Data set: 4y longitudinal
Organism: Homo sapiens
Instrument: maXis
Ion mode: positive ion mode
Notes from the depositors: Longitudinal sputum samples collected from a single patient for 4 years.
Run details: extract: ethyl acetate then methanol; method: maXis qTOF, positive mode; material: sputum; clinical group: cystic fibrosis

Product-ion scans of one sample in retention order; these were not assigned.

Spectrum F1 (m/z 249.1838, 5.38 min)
peak_mz intensity
114.916 517
122.950 322
126.918 263
135.178 153
155.920 365
156.923 331
162.935 458
163.958 356
164.928 432
168.913 280
174.981 407
182.941 365
184.952 500
191.034 398
191.940 704
193.894 424
194.907 263
195.900 610
196.941 449
198.912 432
199.935 619
200.948 1000
203.928 441
214.099 246
223.926 297
223.959 551
233.117 398
238.957 288
240.949 254

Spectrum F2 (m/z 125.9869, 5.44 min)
peak_mz intensity
104.946 1000

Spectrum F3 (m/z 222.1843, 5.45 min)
peak_mz intensity
96.934 201
116.933 688
117.926 151
119.956 212
120.953 212
122.950 235
123.947 286
125.938 251
131.972 66
134.942 452
140.959 293
145.955 274
150.957 208
151.932 201
152.954 506
156.977 178
158.970 1000
159.160 62
162.935 197
170.960 189
171.036 154
174.989 170
176.984 340
177.024 143
177.983 189
178.896 139
195.001 201
200.946 185
208.903 228
212.924 151
220.092 120

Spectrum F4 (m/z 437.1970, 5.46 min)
peak_mz intensity
122.069 116
172.000 137
185.095 92
206.926 90
233.111 96
258.146 90
271.879 122
276.953 103
290.889 116
290.930 158
292.905 92
293.907 103
303.118 154
304.125 113
304.868 131
312.899 118
312.944 118
313.206 92
322.858 146
322.912 107
324.853 101
327.211 216
329.382 135
331.926 90
336.879 173
342.833 152
347.886 141
349.889 107
356.867 118
357.679 101
360.353 131
368.873 103
370.855 116
376.221 133
421.486 154
437.197 1000

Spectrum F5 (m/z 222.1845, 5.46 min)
peak_mz intensity
101.946 246
116.932 726
122.950 189
134.944 674
140.964 309
141.936 257
141.979 263
146.993 200
150.952 206
152.956 1000
156.978 571
158.971 897
159.974 223
161.959 297
162.941 326
163.958 343
164.931 149
165.030 263
167.079 257
168.929 269
168.971 240
170.966 377
173.935 326
176.983 600
178.915 314
179.011 349
196.952 297
208.944 417

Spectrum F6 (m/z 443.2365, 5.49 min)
peak_mz intensity
147.104 16
202.062 22
251.955 21
264.261 22
268.868 14
271.922 14
273.855 23
300.847 16
308.328 21
313.173 13
315.202 18
329.902 16
332.902 15
336.879 15
342.848 15
346.888 23
347.351 21
349.893 24
353.873 14
354.866 20
355.211 23
362.869 17
372.897 20
376.696 25
380.833 15
387.840 22
390.895 17
394.907 18
399.181 37
400.169 12
405.197 22
413.184 26
413.212 19
414.164 22
416.488 13
443.237 1000

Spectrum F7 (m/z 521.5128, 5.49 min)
peak_mz intensity
129.057 637
164.012 319
219.084 602
237.918 389
262.936 336
297.892 451
338.100 522
354.892 504
358.802 345
388.883 425
400.818 611
401.157 558
404.853 372
405.866 389
412.848 327
418.338 442
423.040 575
426.835 504
428.823 310
437.409 487
447.052 389
450.991 460
451.494 442
451.828 345
456.864 319
472.855 345
475.820 487
475.855 504
476.810 451
478.206 460
484.481 558
498.490 938
500.504 469
507.514 1000
510.006 628
519.343 354

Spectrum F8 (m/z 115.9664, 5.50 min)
peak_mz intensity
91.057 1000
110.982 500

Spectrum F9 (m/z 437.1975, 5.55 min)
peak_mz intensity
127.003 27
133.067 24
141.065 24
169.047 43
173.009 27
178.059 24
229.086 46
240.918 24
256.965 24
259.094 46
278.887 24
293.894 26
303.123 355
304.126 104
306.831 25
308.916 23
320.888 24
321.894 24
331.879 23
337.387 34
338.869 27
341.872 29
348.216 27
348.855 33
350.867 25
354.348 24
361.283 25
363.059 29
367.853 24
369.179 27
372.997 27
384.874 33
397.197 26
407.194 38
432.197 28
437.198 1000

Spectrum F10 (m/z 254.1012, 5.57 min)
peak_mz intensity
99.979 442
107.071 384
121.026 478
121.068 413
128.985 427
135.082 471
138.967 384
140.989 377
149.037 493
149.058 493
158.931 427
160.932 449
184.968 471
186.965 427
190.943 457
194.954 370
195.110 435
195.906 471
197.086 406
198.912 406
200.946 406
205.931 478
212.928 362
217.930 384
221.929 949
222.048 427
231.927 384
232.962 464
233.062 522
234.937 1000
234.963 391
235.121 420
236.949 812
239.943 406
249.095 391
250.936 398

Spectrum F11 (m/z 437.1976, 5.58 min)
peak_mz intensity
144.026 26
157.062 18
175.068 18
202.952 19
229.085 18
231.100 25
259.093 77
262.865 21
262.917 38
285.147 20
288.105 17
292.885 20
302.870 21
303.123 333
303.178 23
304.126 95
305.132 25
311.850 28
320.381 21
320.866 19
321.129 19
322.894 22
326.380 30
328.916 18
330.112 22
338.895 21
342.892 20
348.863 21
350.075 18
350.187 18
355.871 24
356.333 24
374.914 23
386.340 22
424.864 20
437.198 1000

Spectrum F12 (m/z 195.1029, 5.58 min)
peak_mz intensity
95.047 957
96.052 388
97.030 414
100.952 379
109.030 328
113.941 431
116.937 526
117.929 345
118.921 595
121.030 957
134.940 371
134.962 483
138.950 922
139.040 310
149.061 1000
149.964 224
156.965 905
157.095 147
162.938 354
170.963 431
171.041 578
174.972 466
175.123 543
189.012 354
192.978 466

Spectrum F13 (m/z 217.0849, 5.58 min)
peak_mz intensity
101.946 622
112.921 437
116.930 281
132.004 515
133.922 631
138.913 767
139.952 417
140.961 1000
147.914 631
150.955 534
161.959 738
164.928 757
165.030 330
176.934 427
182.930 281
191.944 718
194.904 369
197.995 427
199.103 495
205.010 515
212.920 553

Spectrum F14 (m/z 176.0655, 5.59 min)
peak_mz intensity
101.950 196
104.999 273
105.071 289
108.081 283
116.004 253
118.981 345
120.996 299
121.032 299
122.950 217
128.985 247
129.956 294
133.985 314
134.095 258
134.940 1000
134.965 139
135.943 227
136.957 335
138.955 247
140.954 258
144.983 412
146.092 289
149.062 557
151.905 201
153.943 299
156.961 820
157.959 283
168.931 258
168.965 273
170.964 227

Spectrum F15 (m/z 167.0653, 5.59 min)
peak_mz intensity
95.054 467
97.955 72
110.957 389
114.022 497
115.970 389
117.959 234
120.078 395
121.032 1000
123.958 275
124.016 216
125.967 335
126.954 449
132.977 335
134.986 275
136.989 96
137.920 102
143.998 305
147.044 293
149.939 72
152.954 329

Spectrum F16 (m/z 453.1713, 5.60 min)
peak_mz intensity
119.083 306
167.072 347
189.097 271
241.041 312
270.915 312
271.053 229
272.148 329
278.857 247
284.885 247
294.269 271
315.202 282
316.857 241
316.974 394
319.872 259
322.851 253
322.901 388
332.855 294
334.825 347
336.192 371
336.857 235
337.888 412
340.387 265
341.232 412
343.010 359
352.886 382
358.862 359
360.258 271
364.817 276
364.882 218
377.133 235
383.876 265
392.822 318
405.161 241
414.285 241
428.843 259
453.172 1000

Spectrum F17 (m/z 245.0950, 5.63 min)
peak_mz intensity
98.976 169
105.071 101
107.086 309
110.976 118
114.034 106
114.976 106
119.087 176
125.024 118
128.987 283
131.063 104
135.081 1000
136.049 113
136.992 191
139.021 102
139.982 102
140.051 114
140.981 135
147.044 119
149.035 131
156.044 101
157.057 101
158.998 171
172.066 101
173.014 167
173.932 142
181.073 135
191.026 116
191.042 104
194.913 104
195.909 109
209.048 183
214.932 102
219.042 126
221.927 128
222.930 102
239.937 229

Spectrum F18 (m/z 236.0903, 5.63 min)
peak_mz intensity
87.020 359
92.055 233
102.990 220
107.086 612
115.031 261
117.044 241
119.003 224
119.082 269
125.026 229
128.971 204
128.986 196
130.961 302
132.034 249
135.082 1000
138.969 192
140.997 261
142.048 233
146.995 216
154.999 233
164.929 249
167.963 188
169.053 257
172.047 273
183.908 404
184.997 212
186.925 184
188.971 196
190.965 200
191.946 510
200.946 204
201.927 249
214.967 245
216.924 224
216.977 253
218.933 196
218.954 269

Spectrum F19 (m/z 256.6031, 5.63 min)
peak_mz intensity
98.977 364
107.085 1000
119.085 812
124.993 667
132.961 376
135.082 885
136.091 333
136.991 364
138.031 388
140.986 624
148.049 364
150.044 364
152.954 394
155.002 448
156.045 412
158.954 345
169.055 352
173.012 400
183.944 352
191.027 400
191.949 485
192.923 339
194.921 370
195.908 339
198.141 376
212.923 655
214.917 376
216.927 715
216.953 352
222.948 448
230.934 570
231.936 448
234.946 800
239.019 333
252.928 339
252.959 552

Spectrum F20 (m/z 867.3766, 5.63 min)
peak_mz intensity
169.133 36
187.161 38
282.157 30
355.188 26
372.156 39
374.929 36
437.195 66
439.322 30
451.202 27
451.667 24
453.171 1000
453.903 21
453.942 30
454.175 310
455.172 101
455.325 28
455.820 28
457.178 31
457.242 34
600.248 30
624.855 42
636.741 31
646.000 42
660.400 32
682.003 42
706.760 22
713.203 24
740.697 34
743.055 39
758.723 24
762.796 21
785.086 30
794.673 31
815.607 27
825.623 22
851.180 25

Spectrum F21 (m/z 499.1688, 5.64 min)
peak_mz intensity
124.991 701
125.996 126
135.081 137
135.102 139
161.016 165
176.051 137
177.088 150
185.013 227
192.028 156
203.026 209
215.139 145
219.020 130
229.114 141
233.054 148
237.047 234
247.064 126
259.069 189
269.069 128
277.073 308
295.086 176
295.108 130
319.091 159
333.970 132
365.093 227
378.355 163
409.825 161
437.196 1000
438.199 194
439.191 178
440.808 139
441.205 154
442.774 130
453.161 289
453.869 148
463.811 137
471.177 282

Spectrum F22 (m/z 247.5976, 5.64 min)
peak_mz intensity
89.016 186
98.975 407
102.029 252
105.034 186
107.087 504
110.976 232
116.930 203
119.085 418
124.988 275
128.983 467
134.033 181
135.081 1000
136.085 186
137.087 195
140.029 195
140.986 458
142.984 195
143.041 327
145.103 195
146.995 209
149.037 198
149.054 198
150.047 201
155.000 241
160.055 201
162.964 206
168.911 192
169.052 427
170.999 201
172.071 241
178.053 183
182.944 192
183.062 212
210.053 298
222.939 189
230.934 244

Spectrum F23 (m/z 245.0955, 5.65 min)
peak_mz intensity
86.975 335
87.018 369
97.991 284
103.053 307
107.092 551
109.024 335
110.979 455
114.032 381
123.038 290
135.081 1000
136.947 318
136.998 278
138.037 392
140.001 358
140.051 386
149.056 375
155.922 295
158.995 642
160.985 278
162.025 278
182.935 381
185.903 369
191.039 500
192.936 335
193.958 352
194.904 420
196.952 369
198.962 295
214.151 375
218.898 318
221.925 426
223.159 312
227.091 352
230.932 324
232.935 455
240.939 341

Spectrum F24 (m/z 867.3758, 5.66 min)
peak_mz intensity
136.087 306
232.118 435
264.740 184
266.232 54
274.138 61
296.194 347
357.216 354
413.253 190
437.194 197
439.226 381
453.174 1000
454.181 469
455.176 497
456.821 156
457.676 136
544.336 224
545.135 286
642.232 272
643.115 245
648.704 279
654.694 292
658.682 204
660.763 326
669.689 306
687.356 388
702.740 218
723.723 88
742.703 238
749.699 163
751.057 238
754.710 211
770.655 231
797.756 231
813.040 122
830.881 204
837.999 279

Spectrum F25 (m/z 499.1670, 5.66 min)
peak_mz intensity
98.974 205
119.086 444
124.995 228
135.074 197
135.120 216
143.006 243
152.981 205
181.029 255
185.012 205
192.111 208
203.022 239
207.029 212
215.110 197
231.022 259
239.052 201
247.065 228
251.055 494
260.072 290
269.074 228
277.077 208
279.053 239
341.839 205
371.128 232
372.863 220
387.472 336
393.895 251
394.899 224
401.117 208
408.841 286
425.878 201
428.341 282
437.197 1000
447.843 224
450.868 239
453.157 262
496.279 255

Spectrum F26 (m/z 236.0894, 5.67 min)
peak_mz intensity
87.019 465
97.989 297
107.048 290
107.087 1000
110.976 658
116.928 297
119.088 290
130.997 277
134.940 284
135.081 335
136.991 277
140.982 490
147.928 458
152.952 290
155.917 355
157.067 406
177.915 323
178.909 277
183.917 387
184.965 277
186.993 316
188.028 361
191.934 458
193.936 368
198.915 290
198.934 348
199.946 406
200.950 439
201.924 290
210.959 277
211.008 310
212.953 419
218.928 297
222.949 355
223.938 381
232.929 413

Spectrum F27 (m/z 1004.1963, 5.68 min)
peak_mz intensity
146.041 425
187.112 363
247.142 343
267.116 205
283.127 425
297.103 247
396.162 356
414.166 548
415.185 411
437.235 397
457.274 363
513.239 343
514.242 425
515.034 192
575.356 219
646.283 274
701.302 260
701.643 151
703.283 253
704.302 322
737.397 226
851.743 343
857.433 260
874.587 308
886.665 274
905.646 301
908.553 315
934.902 164
943.998 1000
944.981 233
945.023 534
945.080 199
945.986 151
948.945 164
959.075 247
1004.204 343

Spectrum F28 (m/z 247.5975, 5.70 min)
peak_mz intensity
98.974 243
107.085 349
110.978 248
114.032 257
116.984 234
119.088 638
125.051 326
135.078 1000
136.082 284
140.992 312
141.037 312
144.042 252
152.976 252
158.994 335
160.927 257
162.943 239
167.090 257
169.063 284
177.006 257
178.059 326
179.000 266
179.061 312
186.914 312
191.039 303
194.912 312
194.996 239
196.048 257
199.986 252
200.952 261
204.918 284
212.143 349
213.965 326
216.947 298
223.141 239
225.947 307
240.908 298

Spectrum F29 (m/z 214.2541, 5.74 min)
peak_mz intensity
88.952 383
97.961 398
112.923 461
116.855 219
116.969 180
117.931 492
122.965 461
124.977 461
129.053 492
130.936 375
133.934 375
133.980 1000
134.988 586
138.941 469
138.957 312
152.953 328
154.962 477
155.962 227
158.929 344
159.941 500
160.940 359
161.956 508
162.959 430
167.916 375
170.968 289
171.111 359
173.114 102
173.929 492
174.978 445
175.020 328
176.937 344
176.987 297
189.987 289
191.943 570
196.109 250
197.106 391

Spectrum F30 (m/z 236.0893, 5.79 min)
peak_mz intensity
98.977 924
99.985 519
107.087 397
110.979 458
111.978 351
125.024 427
134.944 420
135.081 1000
140.987 443
141.034 519
143.039 405
147.921 443
152.947 443
153.948 366
155.922 977
157.922 473
157.954 473
160.047 542
166.964 427
173.009 405
173.929 550
174.965 443
190.896 382
191.946 382
191.995 389
196.924 435
198.916 435
198.937 412
199.061 366
200.942 504
201.946 527
211.026 450
212.921 351
214.938 397
218.940 405
219.933 389

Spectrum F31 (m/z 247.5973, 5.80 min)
peak_mz intensity
87.016 380
91.056 111
93.011 108
105.069 186
107.085 361
110.974 340
123.039 108
124.991 326
127.008 113
128.984 122
133.039 208
134.028 130
135.079 1000
136.084 194
138.035 111
139.007 111
140.986 269
142.046 113
153.156 109
155.002 227
155.076 151
160.048 116
160.135 128
162.937 109
166.942 184
169.053 115
171.044 106
172.073 106
172.973 109
173.009 193
200.944 116
206.966 115
209.047 111
214.084 113
218.019 106
237.139 132

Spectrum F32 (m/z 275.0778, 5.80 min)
peak_mz intensity
105.064 262
105.089 299
107.086 1000
110.978 295
119.086 238
134.028 238
135.084 930
135.941 242
136.085 389
136.994 258
140.982 266
151.080 262
155.003 254
156.041 250
162.936 422
169.052 517
172.073 242
185.013 348
191.946 250
192.945 242
194.941 258
204.930 266
214.874 258
215.958 275
220.940 287
222.938 291
232.929 262
232.938 246
232.948 271
233.914 250
234.952 275
239.939 258
260.918 353
261.904 291
263.973 275
267.031 438

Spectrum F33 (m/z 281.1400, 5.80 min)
peak_mz intensity
95.002 271
101.946 422
107.090 292
108.091 344
116.932 297
132.059 328
133.067 302
135.083 349
136.091 333
138.053 349
138.932 224
138.953 339
142.064 255
143.015 339
155.004 177
156.888 229
172.952 354
184.103 323
185.903 286
196.917 245
198.906 375
201.782 214
210.896 198
211.914 240
223.926 208
230.934 604
232.935 297
239.921 182
245.923 229
252.967 193
254.924 203
255.894 286
269.920 1000
272.927 240
273.105 229
275.901 380

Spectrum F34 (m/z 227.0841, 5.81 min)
peak_mz intensity
95.060 194
96.017 225
96.032 204
96.095 256
97.990 232
98.974 183
99.969 170
101.950 204
107.086 429
108.087 221
110.977 439
112.989 173
114.965 190
116.932 214
117.998 201
123.039 235
124.993 426
126.965 180
135.084 1000
136.988 211
142.970 235
147.039 197
155.004 343
156.950 180
158.969 204
162.008 460
169.054 218
173.012 180
173.929 177
182.989 180
184.960 190
191.946 270
192.956 187
198.940 201
200.983 173
211.081 190

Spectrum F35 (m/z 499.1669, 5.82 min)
peak_mz intensity
110.976 452
124.989 408
135.084 312
140.986 680
167.000 430
185.013 531
203.023 360
209.050 509
217.057 263
231.020 509
233.047 1000
237.971 259
251.062 619
264.947 351
265.081 324
272.894 268
275.063 294
283.972 276
293.069 386
305.953 333
307.096 460
309.098 342
317.066 259
319.092 465
323.095 276
337.099 610
338.089 443
355.116 373
365.100 408
367.090 272
397.050 368
403.832 320
421.482 290
453.156 658
471.176 404
472.178 307

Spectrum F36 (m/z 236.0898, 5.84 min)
peak_mz intensity
107.085 214
110.976 502
111.020 245
114.036 327
124.989 280
135.081 1000
140.986 363
142.017 197
162.060 245
163.009 210
173.015 249
173.940 284
174.986 245
176.067 188
178.061 349
180.925 284
182.930 306
183.917 301
185.017 341
194.935 450
197.964 214
198.918 240
200.927 380
200.946 227
201.949 240
204.927 349
209.016 197
209.963 197
210.951 223
211.958 210
212.941 301
213.938 349
218.934 472
227.061 197
230.953 183
234.228 179

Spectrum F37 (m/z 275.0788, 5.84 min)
peak_mz intensity
98.977 426
99.986 522
107.088 526
116.930 259
132.045 285
134.031 285
134.944 491
135.081 1000
138.035 272
140.992 268
141.041 298
142.050 316
143.003 259
147.044 276
155.002 259
156.047 303
157.033 272
162.935 390
169.053 298
173.019 307
178.059 491
188.924 333
198.928 386
198.959 268
206.966 281
207.013 268
212.946 500
214.918 259
216.972 285
222.019 263
228.958 268
230.936 333
232.927 487
235.176 259
241.937 294
257.974 268

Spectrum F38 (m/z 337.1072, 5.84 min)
peak_mz intensity
119.083 391
120.930 323
131.009 624
132.084 384
132.105 368
134.945 361
139.004 444
152.954 368
155.083 316
170.976 338
172.881 361
172.996 534
224.913 361
230.919 414
240.866 391
247.126 444
252.945 323
258.898 474
260.892 782
261.908 398
268.842 323
276.889 376
276.901 353
292.136 444
294.902 1000
294.928 459
297.909 459
299.902 376
300.895 444
302.032 346
308.902 368
312.911 436
313.910 421
314.210 406
330.922 624
330.947 428

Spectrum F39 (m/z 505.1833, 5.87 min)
peak_mz intensity
105.069 89
152.069 89
184.076 119
191.105 121
274.890 95
275.088 99
278.083 131
290.936 83
303.119 193
304.166 81
311.039 111
313.998 117
341.097 97
341.972 101
350.370 109
359.854 87
368.892 91
378.831 93
389.087 105
389.688 85
396.915 97
406.865 93
412.804 91
419.833 93
422.152 99
426.827 85
437.196 1000
438.200 141
439.208 129
447.326 83
454.158 89
455.206 109
459.198 89
460.828 83
463.254 123
503.250 83

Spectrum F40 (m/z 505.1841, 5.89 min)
peak_mz intensity
95.085 460
107.969 307
123.115 467
168.996 372
221.091 460
225.104 380
238.969 431
252.923 423
259.931 416
268.063 380
273.842 496
275.088 328
302.883 423
303.121 905
326.128 431
334.880 328
336.890 423
361.892 314
370.892 431
371.883 299
382.828 401
391.006 394
392.861 358
413.342 394
415.850 292
416.851 555
417.845 328
429.034 409
437.197 1000
437.285 350
438.198 649
442.004 358
451.854 372
458.839 336
459.048 380
459.182 591
